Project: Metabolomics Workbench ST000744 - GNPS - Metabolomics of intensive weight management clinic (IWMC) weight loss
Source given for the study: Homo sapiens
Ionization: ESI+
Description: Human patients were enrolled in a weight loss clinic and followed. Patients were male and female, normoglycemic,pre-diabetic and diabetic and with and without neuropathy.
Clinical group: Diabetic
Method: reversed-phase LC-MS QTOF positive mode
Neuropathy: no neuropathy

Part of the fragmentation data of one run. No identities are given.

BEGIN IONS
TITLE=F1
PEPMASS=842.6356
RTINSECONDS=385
184.0731 104
784.5812 999
842.6326 214
END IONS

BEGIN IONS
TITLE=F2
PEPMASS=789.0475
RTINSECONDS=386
184.0737 999
185.0760 450
186.0784 492
187.0812 96
END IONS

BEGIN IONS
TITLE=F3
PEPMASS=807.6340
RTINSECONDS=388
146.9818 60
184.0733 999
602.5220 124
623.4992 116
624.5026 635
747.4913 103
748.4944 904
784.5807 120
END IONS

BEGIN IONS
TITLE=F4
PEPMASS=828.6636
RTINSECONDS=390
86.0977 9
184.0722 212
185.0748 39
445.3032 8
463.3275 20
464.3235 36
645.4802 88
645.9305 8
768.5829 24
769.4663 91
769.4969 7
769.5691 21
769.5891 9
769.6146 7
770.5789 73
770.6155 15
784.5498 7
784.5715 7
784.5933 7
810.6421 15
810.6681 8
828.6592 999
END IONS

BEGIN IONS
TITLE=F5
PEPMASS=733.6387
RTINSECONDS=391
124.9999 31
184.0732 999
185.0762 399
186.0777 171
715.6002 74
731.2692 32
END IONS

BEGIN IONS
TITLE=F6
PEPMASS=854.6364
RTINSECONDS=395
184.0735 105
767.5734 21
796.5851 999
854.6457 557
END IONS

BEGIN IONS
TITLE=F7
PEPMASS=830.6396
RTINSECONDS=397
184.0730 409
185.0796 28
647.4882 38
647.5217 31
743.5690 32
760.5616 23
760.5894 25
771.4844 76
772.5831 999
END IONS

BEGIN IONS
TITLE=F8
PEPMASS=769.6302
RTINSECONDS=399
184.0736 999
185.0768 171
628.5382 48
760.5859 452
761.5881 447
767.1364 39
END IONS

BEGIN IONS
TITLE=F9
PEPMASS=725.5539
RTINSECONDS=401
203.1783 45
204.1824 27
266.2842 41
267.2863 30
269.2254 35
270.2288 33
279.2669 43
280.2724 30
361.2726 754
362.2761 999
364.2608 582
365.2624 454
438.2940 20
439.2968 20
484.2838 61
485.2863 111
583.5002 46
584.5082 608
707.5149 81
723.2167 30
END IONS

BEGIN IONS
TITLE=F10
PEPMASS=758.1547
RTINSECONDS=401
125.0006 24
184.0734 999
185.0769 76
END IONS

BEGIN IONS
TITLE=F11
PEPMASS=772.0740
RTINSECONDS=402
125.0011 22
184.0729 970
185.0761 95
504.3442 32
577.5161 37
599.4980 96
600.4980 51
723.4918 127
724.4974 107
760.5831 999
761.5868 864
762.5849 48
772.0723 226
END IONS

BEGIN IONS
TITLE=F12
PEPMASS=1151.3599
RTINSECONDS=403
184.0726 70
577.5086 25
599.4924 24
723.4941 70
760.5842 862
761.5844 137
782.5666 999
783.5649 128
1151.3590 377
END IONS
